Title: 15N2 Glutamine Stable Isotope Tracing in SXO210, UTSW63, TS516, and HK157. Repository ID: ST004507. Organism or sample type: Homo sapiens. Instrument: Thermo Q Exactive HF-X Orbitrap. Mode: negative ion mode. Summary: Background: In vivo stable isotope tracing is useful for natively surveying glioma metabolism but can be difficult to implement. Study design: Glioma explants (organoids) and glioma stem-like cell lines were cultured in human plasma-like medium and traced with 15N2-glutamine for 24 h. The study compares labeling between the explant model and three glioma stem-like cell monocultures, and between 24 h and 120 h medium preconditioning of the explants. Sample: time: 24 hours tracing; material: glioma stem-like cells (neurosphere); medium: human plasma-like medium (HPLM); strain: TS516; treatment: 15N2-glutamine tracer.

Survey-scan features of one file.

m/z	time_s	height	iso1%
208.065	521	1.1e5	-
253.050	521	1.0e5	-
301.046	521	9.7e4	-
357.947	521	8.2e4	-
438.984	521	8.2e4	-
213.944	521	7.9e4	-
204.051	521	6.7e4	-
423.977	521	6.5e4	-
320.075	522	2.9e5	-
221.012	522	2.5e5	-
175.024	522	2.0e5	-
134.047	522	1.7e5	-
242.051	522	1.6e5	-
134.046	522	1.2e5	-
205.052	522	1.1e5	-
165.059	522	9.5e4	-
164.980	522	9.4e4	-
118.969	522	7.3e4	-
138.019	522	6.9e4	-
446.031	522	6.0e4	-
282.033	523	6.3e5	-
183.016	523	4.0e5	11
203.067	523	3.7e5	-
207.044	523	2.1e5	-
274.104	523	1.6e5	-
233.078	523	1.5e5	-
71.014	523	1.4e5	-
284.029	523	1.1e5	-
143.035	523	1.0e5	-
225.061	523	8.4e4	-
201.038	523	8.3e4	-
113.036	523	6.8e4	-
293.010	523	6.5e4	-
85.004	523	6.1e4	-
135.044	523	5.1e4	-
470.082	523	4.5e4	-
156.990	525	7.9e5	6
261.059	525	6.5e5	7
125.024	525	5.0e5	-
359.119	525	3.3e5	-
229.012	525	2.2e5	-
224.846	525	1.9e5	-
171.006	525	1.9e5	-
266.088	525	1.3e5	-
122.033	525	1.2e5	-
177.041	525	1.1e5	-
277.033	525	9.5e4	-
316.038	525	8.6e4	-
265.082	525	8.4e4	-
223.020	525	8.1e4	-
237.015	525	7.1e4	-
278.981	525	6.3e4	-
300.891	525	6.2e4	-
547.168	525	6.1e4	-
299.015	525	6.0e4	-
322.058	525	5.5e4	-
217.023	525	5.1e4	-
186.997	525	5.0e4	-
113.060	525	4.6e4	-
173.996	526	5.6e5	-
99.009	526	2.8e5	-
113.024	526	2.0e5	-
271.051	526	1.3e5	-
97.029	526	1.1e5	-
517.086	526	9.5e4	-
199.170	526	7.7e4	-
343.062	526	7.7e4	-
95.014	526	6.2e4	-
78.761	526	5.7e4	-
174.035	527	7.9e5	-
179.101	527	4.8e5	-
174.052	527	3.0e5	-
558.064	527	1.5e5	-
113.037	527	1.4e5	-
337.023	527	9.2e4	-
169.030	527	8.1e4	-
283.041	527	5.9e4	-
123.008	527	4.9e4	-
359.023	527	4.8e4	-
156.030	528	5.9e5	-
174.994	528	4.8e5	-
177.042	528	4.5e5	-
175.033	528	4.2e5	-
157.027	528	1.9e5	-
256.044	528	1.6e5	-
242.985	528	1.0e5	-
337.042	528	8.9e4	-
309.973	528	8.1e4	-
446.982	528	6.6e4	-
185.118	528	6.4e4	-
115.003	529	7.0e5	-
89.037	529	6.7e5	-
175.080	529	6.3e5	-
115.016	529	3.0e5	-
293.999	529	2.7e5	-
278.025	529	2.6e5	-
197.019	529	2.5e5	-
71.014	529	1.4e5	-
512.071	529	1.3e5	-
393.052	529	1.3e5	-
387.044	529	1.2e5	-
175.025	529	1.2e5	-
431.008	529	1.1e5	-
409.026	529	1.1e5	-
432.005	529	1.0e5	-
394.049	529	9.8e4	-
175.053	529	8.8e4	-
231.999	529	7.8e4	-
253.981	529	6.2e4	-
164.994	529	5.2e4	-
145.999	529	4.6e4	-
196.022	530	7.1e5	-
371.070	530	5.7e5	-
372.067	530	4.9e5	-
112.040	530	4.6e5	-
175.034	530	3.5e5	-
113.037	530	1.8e5	-
294.996	530	1.6e5	-
100.985	530	1.1e5	-
410.023	530	9.6e4	-
212.994	530	9.3e4	-
130.023	530	8.5e4	-
315.981	530	5.6e4	-
250.947	530	5.4e4	-
174.045	531	7.4e5	18
174.995	531	5.8e5	-
174.049	531	1.9e5	-
259.022	531	1.4e5	-
520.058	531	1.0e5	-
147.030	531	8.9e4	-
168.948	531	7.9e4	-
262.106	531	7.6e4	-
405.031	531	7.1e4	-
243.098	531	6.9e4	-
149.994	531	6.8e4	-
116.071	531	6.3e4	-
283.091	531	6.2e4	-
142.004	531	5.7e4	-
117.055	531	5.6e4	-
261.036	531	5.5e4	-
478.028	531	5.2e4	-
173.725	531	4.5e4	-
174.084	533	8.8e5	6
131.035	533	8.1e5	-
261.109	533	2.1e5	-
360.984	533	1.6e5	-
273.038	533	1.5e5	-
346.007	533	1.3e5	-
315.047	533	1.2e5	-
88.042	533	7.7e4	-
187.097	533	7.0e4	-
315.148	533	6.9e4	-
442.987	533	6.5e4	-
120.012	533	4.9e4	-
446.049	534	7.1e5	6
259.016	534	3.6e5	-
361.981	534	8.1e4	-
302.004	534	6.9e4	-
383.050	534	5.9e4	-
427.013	534	5.1e4	-
445.053	535	8.4e5	-
243.042	535	7.4e5	8
167.997	535	6.1e5	-
447.047	535	2.7e5	-
345.010	535	2.2e5	-
244.039	535	1.1e5	-
134.028	535	7.5e4	-
283.034	535	7.4e4	-
323.134	535	5.0e4	-
403.011	535	4.8e4	-
222.057	536	5.4e5	-
467.035	536	9.3e4	-
260.088	536	9.0e4	-
402.003	536	8.5e4	-
325.045	536	7.0e4	-
403.000	536	6.0e4	-
468.031	536	5.3e4	-
132.923	536	4.5e4	-
303.031	537	5.4e5	41
356.992	537	5.4e5	11
613.140	537	2.0e5	-
382.550	537	1.8e5	-
645.027	537	1.6e5	51
401.006	537	1.5e5	-
615.133	537	1.3e5	-
233.077	537	1.2e5	-
390.952	537	9.5e4	-
644.030	537	8.0e4	-
392.950	537	7.0e4	-
299.965	537	5.7e4	-
666.012	537	4.9e4	-
203.067	538	3.6e5	-
629.053	538	3.1e5	46
159.029	538	2.0e5	-
628.056	538	1.9e5	-
374.979	538	1.6e5	-
406.902	538	1.5e5	-
614.136	538	1.4e5	-
376.975	538	8.5e4	-
257.924	538	7.8e4	-
